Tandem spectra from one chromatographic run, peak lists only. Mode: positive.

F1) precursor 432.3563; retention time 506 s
strong (>30%): 98.9827
medium (5-30%): 80.9737 84.0823 85.0985 117.0003 137.0504 150.0669 177.0855 179.0133 191.1082 195.9902 202.1618 247.1719 254.7143 267.0987 282.0974 283.2730 293.2154 312.2958 432.3511
weak (<5%): 163.0713 167.0686 201.1599 281.1026 326.3218 373.7790 415.3470

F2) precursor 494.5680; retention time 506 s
strong (>30%): 494.5638
medium (5-30%): 97.0947 98.9843 133.8551 199.1583 271.3203 275.2715 281.7212 284.1680 295.3007 333.1024 338.1887 375.3591 379.0352 388.9901 433.4305 433.7437 446.7655 492.3920 492.5563

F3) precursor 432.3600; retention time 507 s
strong (>30%): 98.9825
medium (5-30%): 80.9723 85.1000 151.0786 173.0971 189.0868 191.1073 194.9965 195.1172 196.9766 197.0086 205.1324 215.1338 227.1999 229.0040 250.0052 281.1077 352.1824 390.1730 415.3494 423.9313 432.3572
weak (<5%): 163.0760 213.0034 223.1467

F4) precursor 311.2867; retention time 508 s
strong (>30%): 85.0845 95.0846 101.0622 114.0895 129.0856 135.1173 143.0810 164.0801 165.0965 197.1165 217.8335 267.0683 309.1125 309.3835

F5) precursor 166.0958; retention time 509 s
strong (>30%): 124.0853 166.0958
medium (5-30%): 125.0884
weak (<5%): 148.0821 150.0646

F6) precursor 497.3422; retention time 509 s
strong (>30%): 494.5639 495.5704 497.3427
medium (5-30%): 98.9812 228.0878 306.2940 319.3385 361.4134 381.4590 388.3156 433.3469 493.3975 494.2547 495.4196
weak (<5%): 81.0663 201.0093 203.1233 318.3241 337.3303 358.7868 435.3377 452.2969 475.3934 488.2390 494.1991 495.3339

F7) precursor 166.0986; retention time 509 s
strong (>30%): 124.0852 166.0959
medium (5-30%): 125.0804 138.1089 148.0768
weak (<5%): 85.0369

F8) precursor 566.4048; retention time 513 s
strong (>30%): 227.2000
medium (5-30%): 80.0531 117.0539 117.0897 183.1798 209.1186 228.2014 277.1169 283.2560 309.2763 310.3099 311.2957 311.9367 312.2908 327.2035 339.3207 526.3143 563.3868 564.3425
weak (<5%): 81.0688 118.0937 197.1364 229.1991 235.2100 290.2913 299.3096 314.1641 322.1476 361.3510 390.2198 391.3419 411.1983 481.3502 511.1247 550.5149 564.5599

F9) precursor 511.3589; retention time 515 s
strong (>30%): 511.3637
medium (5-30%): 508.5539 509.2143
weak (<5%): 85.0631 149.0942 171.1363 175.0598 195.1350 227.1964 228.1774 228.2039 271.7111 286.2328 300.8015 310.3057 311.2999 392.3735 393.2921 482.3499 509.1412 509.3477 509.5305

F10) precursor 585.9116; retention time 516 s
strong (>30%): 86.0574 175.1305 227.1996 558.0132
medium (5-30%): 109.1026 115.1123 117.0891 126.0813 145.1026 160.1331 191.7964 199.1281 199.1675 210.8083 228.2031 254.0228 271.2274 283.2227 283.2611 291.2162 405.3763 405.4192 418.9942 463.4259 559.0171 583.3745 583.4469 585.9087

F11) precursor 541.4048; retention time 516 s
strong (>30%): 227.1960 541.4032
medium (5-30%): 93.0713 95.0447 117.0888 145.0864 199.1640 201.0042 210.0435 227.2226 273.6969 282.2906 283.2635 283.2911 284.2476 286.3053 286.9733 287.0100 291.2232 293.1925 302.2049 302.2935 362.2122 420.1301 422.0630 441.5130 447.2610 467.8028 495.8280 511.3577 536.3769 537.6238 538.5053 539.3826 539.4373

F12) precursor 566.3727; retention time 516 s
strong (>30%): 566.3721
medium (5-30%): 227.1978 283.2636
weak (<5%): 81.0681 95.0830 102.0521 133.0885 135.1092 183.1709 188.0370 199.1341 205.1639 207.1121 228.1964 267.0515 279.1822 282.2797 309.2732 310.3069 312.3092 403.2287 531.6826 563.6835 563.8991 564.4035

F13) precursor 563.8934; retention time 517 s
strong (>30%): 227.1980 563.8983
medium (5-30%): 86.0280 97.0991 117.0905 133.0878 199.1681 212.9758 213.1719 216.9760 221.1190 226.1875 228.1977 255.2324 282.2787 283.2596 301.1859 310.3106 312.2892 313.1718 315.9583 327.3392 386.9980 553.2999 560.4587 561.2985 561.4005

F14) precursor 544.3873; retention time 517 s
strong (>30%): 227.1995
medium (5-30%): 89.0588 199.1674 228.2045 255.2259
weak (<5%): 87.0410 93.0663 117.0868 119.0900 121.0605 157.1030 174.9545 177.1060 200.1202 212.0427 226.1679 242.1150 273.1756 283.2597 284.2755 287.0431 365.3366 376.7859 380.2468 380.7407 444.7258 496.8260 541.3752 541.8068 542.3633

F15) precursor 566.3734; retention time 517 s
strong (>30%): 566.3712
medium (5-30%): 227.1989 282.2776 283.2668 284.2665 309.2726 563.3724 563.9006 564.3936
weak (<5%): 89.0596 93.0641 102.0778 123.1138 149.1287 155.1756 177.0424 181.1781 186.1101 203.1234 226.8812 228.1518 301.1987 311.3007 327.3325 341.1871 345.2274 352.3558 502.9138 513.1039 552.2440

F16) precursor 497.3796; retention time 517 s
strong (>30%): 494.5685 495.5686 497.3802
medium (5-30%): 81.0683
weak (<5%): 83.0673 95.0851 98.9831 129.0980 145.0997 193.1142 203.1218 212.2125 213.1794 227.1986 229.0455 249.2545 256.7507 269.2869 273.1518 312.2902 314.3027 347.8167 435.3545 495.2745 495.3413 495.4038 495.8118

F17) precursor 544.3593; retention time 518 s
strong (>30%): 544.3568
medium (5-30%): 89.0584 186.1192 227.1983 228.2039 233.1736 255.2313
weak (<5%): 81.0298 81.0673 101.0678 109.0983 133.0853 141.1097 168.0412 175.1423 183.0517 191.8116 227.1558 244.1699 246.1868 332.9378 360.2477 429.2278 478.4915 487.3136 526.3407 526.4744 541.3704

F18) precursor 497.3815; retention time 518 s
strong (>30%): 494.5668 495.5682 497.3813
medium (5-30%): 98.9833 270.3102 374.2873 403.3378 457.3341 494.4254
weak (<5%): 81.0676 97.1014 118.0882 137.1309 165.1587 211.2649 221.2250 227.1975 228.2003 233.2278 311.2841 319.0894 331.0749 337.1681 363.3371 375.3567 397.2443 425.8071 435.3523 439.2525 440.3723 480.4317 491.8662 494.4679 495.2418 495.4735 495.7319

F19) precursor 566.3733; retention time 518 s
strong (>30%): 566.3745
medium (5-30%): 108.0867 117.0853 133.0930 199.1332 211.2053 227.2022 228.2099 229.2038 282.2713 283.2657 284.2583 284.2909 310.3087 325.2413 327.3330 349.2600 431.4472 563.3948 564.3818
weak (<5%): 171.1414 199.0879 207.1682 255.2290 309.3275 320.2021 323.0680 327.3589 334.1881 456.4614 483.3448 562.5549 563.8920

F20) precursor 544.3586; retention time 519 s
strong (>30%): 544.3591
medium (5-30%): 227.2016
weak (<5%): 81.0308 99.0797 109.0781 115.0751 177.1106 186.1125 194.0754 199.1672 234.1782 248.8556 258.1558 279.1846 358.0736 408.2890 414.2746 423.3228 423.3525 488.3404 488.3980 494.0060 495.3250 505.3379 509.4935 525.3624 533.5079 536.1315 541.8828

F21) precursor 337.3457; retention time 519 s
strong (>30%): 337.3423
medium (5-30%): 85.1004 95.0845 97.0992 109.0993 110.1002 111.1158 115.0684 121.0977 125.1286 129.0919 135.1074 167.1751 198.1776 227.1941 264.9085 267.2767

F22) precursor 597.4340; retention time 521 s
strong (>30%): 597.4342

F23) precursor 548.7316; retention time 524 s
strong (>30%): 117.0891 175.1320 199.1686 311.2947
medium (5-30%): 99.0795 108.0833 115.0681 118.0912 166.1257 171.1418 204.1253 209.0673 227.1960 228.2016 233.1614 244.1600 255.1939 283.2562 297.2744 349.2616 359.2696 402.9797 413.4195 426.3275 431.9684 441.8071 463.2965 495.4945 527.3653 530.1295 531.4115 545.3616 545.4137 545.8890 546.4973 546.5502

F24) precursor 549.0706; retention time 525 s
strong (>30%): 117.0888 146.1086 175.1303 199.1654 227.1965
medium (5-30%): 99.0789 108.0829 115.0668 137.1032 191.1262 200.1750 201.1735 204.1512 228.1966 229.1945 233.1687 234.1746 243.1980 255.2237 268.2948 284.2538 291.2126 293.2847 309.2751 310.3086 311.2870 312.3107 346.3609 349.2691 361.2390 406.0080 503.8080 529.0430 529.5416 533.4332 546.4863

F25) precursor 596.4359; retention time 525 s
strong (>30%): 86.0592 115.0763 117.0896 175.1320 227.2021 233.1716 310.3103 311.3141 593.4561
medium (5-30%): 111.0819 117.0476 118.0900 130.0875 160.1350 186.0038 203.1259 212.1370 215.1461 218.1577 233.1382 234.1798 255.2349 276.2064 287.9691 318.2174 335.2895 349.2605 360.7488 419.3324 455.3367 475.4552 576.5048 593.3919 593.6013 594.3571 594.5806

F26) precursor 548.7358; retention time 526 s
strong (>30%): 117.0882 171.1346 175.1301 199.1665 227.1981 233.1751
medium (5-30%): 76.8904 81.0295 89.0564 101.0944 108.0838 115.0769 118.0938 130.0902 133.0853 149.1247 177.1371 185.1478 192.1734 204.1478 228.2039 235.1826 255.2288 255.2625 282.2707 284.2974 291.2080 301.0276 309.2413 311.2928 316.3176 321.2156 349.0545 350.1068 531.4210 545.8480

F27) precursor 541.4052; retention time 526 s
strong (>30%): 541.4017
medium (5-30%): 81.0319 81.0701 87.0454 175.0083 177.1510 260.9297 282.2465 283.2864 290.0652 312.2852 414.7737 538.8646 539.3359
weak (<5%): 157.0983 164.1123 184.1180 197.1260 281.2836 285.0022 308.7929 441.2737 479.2631 483.3709 538.5372 539.5402

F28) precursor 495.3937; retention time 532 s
strong (>30%): 98.9824
medium (5-30%): 85.1030 95.0820 247.2615 267.1689 284.8143 341.1591 435.3596 437.0740 479.2260 493.2232 493.5036
weak (<5%): 100.9873 117.0844 171.1295 205.1029 227.2003 249.2601 255.2776 268.1783 270.3135 323.3018 324.3203 452.0337 457.3199 492.4571 492.5036 493.5586

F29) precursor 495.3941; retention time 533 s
strong (>30%): 98.9823
medium (5-30%): 116.9924 267.1686 283.2606 435.3594 436.3801 457.3382 457.3703
weak (<5%): 131.0334 162.8817 228.2013 230.2535 242.2813 258.1144 264.9318 268.1625 268.3004 319.2194 386.3735 436.3341 487.4362 493.4587

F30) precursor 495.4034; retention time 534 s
strong (>30%): 98.9827 267.1707 435.3620
medium (5-30%): 85.0999 99.0796 117.0958 151.0940 190.1242 240.2736 292.2312 327.3001 332.3318 356.2471 436.3614 451.3616 457.3367 474.4903 475.4076
weak (<5%): 89.0590 151.1485 187.0316 211.0248 311.2936 339.2003 455.0402 493.1791

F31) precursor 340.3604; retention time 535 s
strong (>30%): 340.3557
medium (5-30%): 81.0703 114.0936 142.1222 195.1733 228.2278 338.3409
weak (<5%): 254.2764 282.2756

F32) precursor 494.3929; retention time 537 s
strong (>30%): 98.9830
medium (5-30%): 83.0845 127.1430 184.8911 209.9146 229.0567 261.7990 267.1742 270.3210 435.3571 436.3661
weak (<5%): 80.9719 161.0730 236.2299 242.2824 283.2598 288.0154 420.3685 477.4300

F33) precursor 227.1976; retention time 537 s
strong (>30%): 227.1972
medium (5-30%): 99.0988 145.0872

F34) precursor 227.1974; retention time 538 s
strong (>30%): 227.1995
medium (5-30%): 95.0858 98.0549 163.9598 177.9425 184.2044 186.1122 202.9756 210.1174 221.1869

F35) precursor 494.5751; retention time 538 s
strong (>30%): 98.9828
medium (5-30%): 97.1053 267.1654 435.3578 436.3641
weak (<5%): 77.0552 162.9049 223.1173 225.1341 250.2486 255.2162 268.1758 435.2928 457.3387 491.3102 492.2233

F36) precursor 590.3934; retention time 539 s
strong (>30%): 227.1994 255.2277 587.3984 590.3953
medium (5-30%): 101.0915 109.0946 153.0949 175.1332 198.9081 213.9592 215.1421 233.1709 244.1725 254.1391 309.3294 310.3123 311.2914 327.2001 360.7442 385.3671 400.2668 435.3500 531.2498 535.2295 562.0377 587.5573 587.6989 587.8777 588.4299 588.5499

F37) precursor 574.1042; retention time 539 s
strong (>30%): 117.0899 175.1308 571.4164 572.4220
medium (5-30%): 101.1007 108.0792 115.0737 117.9616 124.0849 127.1437 186.1186 193.1389 215.1473 221.1539 227.1947 233.1701 234.1701 244.1744 250.9523 262.1924 273.1844 291.2098 313.2958 335.2126 358.7681 367.2690 367.3591 373.2136 378.2880 447.2844 447.7738 456.3578 531.6459 550.3554 570.7116 572.0217

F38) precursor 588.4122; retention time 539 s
strong (>30%): 115.0730 175.1309 228.1989 255.2280 311.2941 558.0074 567.5341 585.3959 586.0619 586.3923 586.5834
medium (5-30%): 101.0564 103.0804 111.1173 117.0865 146.1109 155.0690 161.1257 215.1161 215.1428 233.1444 244.1595 269.9417 351.9635 413.9709 432.7522 530.8892 538.0317 583.0751

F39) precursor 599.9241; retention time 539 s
strong (>30%): 166.0957 227.1993 255.2312 597.4432 599.9255
medium (5-30%): 83.0839 87.0406 101.0652 112.0669 117.0767 125.0756 133.0840 137.1144 168.0771 175.1329 209.1877 221.1447 228.1963 233.1670 293.2094 297.2917 319.8586 381.7633 383.2825 387.3084 419.2123 486.8036 559.4741 591.9406 593.4332 596.4470 596.5538 597.2059 597.5413

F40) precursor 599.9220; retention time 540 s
strong (>30%): 166.0981 171.1354 227.2035 255.2298 311.2939 597.4249 599.9192
medium (5-30%): 95.0894 125.1219 170.1188 175.0939 175.1335 183.1847 193.1836 207.1341 255.1375 265.1653 274.0380 291.2151 359.7359 415.2621 465.1841 558.4690 597.5233 597.9314

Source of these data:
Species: Homo sapiens
MS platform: maXis impact HD
Study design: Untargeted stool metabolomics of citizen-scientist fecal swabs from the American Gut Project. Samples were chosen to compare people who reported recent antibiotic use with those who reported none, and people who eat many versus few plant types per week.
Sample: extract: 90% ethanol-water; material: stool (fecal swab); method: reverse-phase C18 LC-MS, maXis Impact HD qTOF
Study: American Gut Phase 1 - Metabolomics
Keywords: human, stool, fecal, metabolome
